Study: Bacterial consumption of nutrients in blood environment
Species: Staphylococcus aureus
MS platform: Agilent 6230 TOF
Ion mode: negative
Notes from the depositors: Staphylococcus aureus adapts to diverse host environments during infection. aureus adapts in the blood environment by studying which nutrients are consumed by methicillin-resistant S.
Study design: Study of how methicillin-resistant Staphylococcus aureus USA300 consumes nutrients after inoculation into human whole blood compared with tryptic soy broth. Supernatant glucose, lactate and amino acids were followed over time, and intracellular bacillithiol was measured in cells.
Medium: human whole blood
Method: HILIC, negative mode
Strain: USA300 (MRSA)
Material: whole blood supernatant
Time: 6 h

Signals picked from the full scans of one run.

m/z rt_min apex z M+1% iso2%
252.016 4.88 1.2e4 - - -
1066.928 4.88 1.1e4 - - -
146.922 4.88 1.0e4 - - -
539.138 4.90 9.0e3 - - -
226.049 4.90 7.0e3 - - -
549.166 4.90 5.9e3 - - -
665.213 4.92 2.6e4 1 35 -
769.177 4.92 2.2e4 1 29 -
279.072 4.92 1.6e4 - - -
847.193 4.92 1.6e4 1 37 -
759.148 4.92 8.9e3 - - -
541.141 4.92 8.6e3 - - -
1053.868 4.92 6.8e3 - - -
327.183 4.92 6.6e3 - - -
837.164 4.93 1.1e4 - - -
728.209 4.93 1.0e4 1 40 -
1037.999 4.93 9.0e3 - - -
1055.872 4.93 8.1e3 - - -
137.002 4.93 8.0e3 - - -
763.188 4.95 1.0e4 - - -
519.162 4.95 7.7e3 - - -
189.003 4.95 6.1e3 - - -
831.591 4.97 1.4e4 - - -
281.028 4.97 1.2e4 - - -
771.176 4.97 1.0e4 - - -
257.048 4.97 1.0e4 - - -
133.946 4.97 7.5e3 - - -
761.146 4.97 6.9e3 - - -
1138.440 4.97 6.2e3 1 54 -
196.033 4.97 6.0e3 - - -
1021.599 4.98 1.1e4 - - -
133.922 4.98 1.1e4 - - -
1094.476 4.98 9.9e3 1 57 -
157.008 4.98 7.0e3 - - -
1116.460 4.98 7.0e3 1 67 -
306.918 4.98 6.2e3 - - -
1065.925 5.00 2.9e4 - - -
283.009 5.00 1.1e4 - - -
289.947 5.02 1.4e4 - - -
219.069 5.02 6.5e3 - - -
252.018 5.03 1.3e4 - - -
111.863 5.03 1.2e4 - - -
461.200 5.03 8.0e3 - - -
856.599 5.03 5.9e3 - - -
276.934 5.05 2.1e4 - - -
326.120 5.05 1.1e4 - - -
239.945 5.07 3.1e4 - - -
350.925 5.07 1.7e4 - - -
256.946 5.07 1.3e4 - - -
118.925 5.07 9.9e3 - - -
343.009 5.07 6.3e3 - - -
174.967 5.08 8.2e3 - - -
332.924 5.08 8.0e3 - - -
323.043 5.08 6.6e3 - - -
333.067 5.08 6.5e3 - - -
362.100 5.10 1.8e4 - - -
360.987 5.10 1.8e4 - - -
440.118 5.10 1.6e4 1 28 -
232.058 5.10 1.4e4 - - -
130.955 5.10 1.1e4 - - -
278.906 5.10 6.0e3 - - -
271.067 5.12 2.2e4 - - -
194.965 5.12 2.1e4 - - -
389.122 5.12 1.2e4 - - -
270.054 5.12 1.2e4 - - -
252.015 5.12 1.1e4 - - -
329.028 5.12 1.0e4 - - -
103.976 5.12 9.9e3 - - -
87.007 5.12 6.3e3 - - -
237.958 5.13 2.4e4 - - -
263.069 5.13 2.4e4 - - -
339.059 5.13 1.7e4 - - -
289.953 5.13 1.7e4 - - -
279.074 5.13 1.6e4 - - -
737.454 5.13 1.6e4 - - -
225.014 5.13 1.4e4 - - -
287.046 5.13 1.2e4 - - -
174.075 5.13 1.2e4 - - -
371.915 5.13 1.1e4 - - -
364.098 5.13 1.1e4 - - -
299.053 5.13 1.1e4 - - -
288.063 5.13 1.1e4 - - -
195.025 5.13 1.0e4 - - -
88.039 5.13 8.8e3 - - -
174.015 5.13 8.2e3 - - -
378.101 5.13 8.2e3 - - -
424.092 5.13 8.1e3 - - -
407.047 5.13 7.9e3 - - -
287.952 5.13 6.7e3 - - -
236.947 5.13 6.3e3 - - -
303.923 5.13 5.9e3 - - -
176.044 5.15 1.6e4 - - -
203.080 5.15 1.2e4 - - -
268.011 5.15 1.0e4 - - -
368.920 5.17 3.2e4 - - -
266.079 5.17 3.1e4 - - -
372.911 5.17 2.3e4 - - -
575.326 5.17 2.1e4 - - -
300.058 5.17 1.9e4 - - -
200.026 5.17 1.5e4 - - -
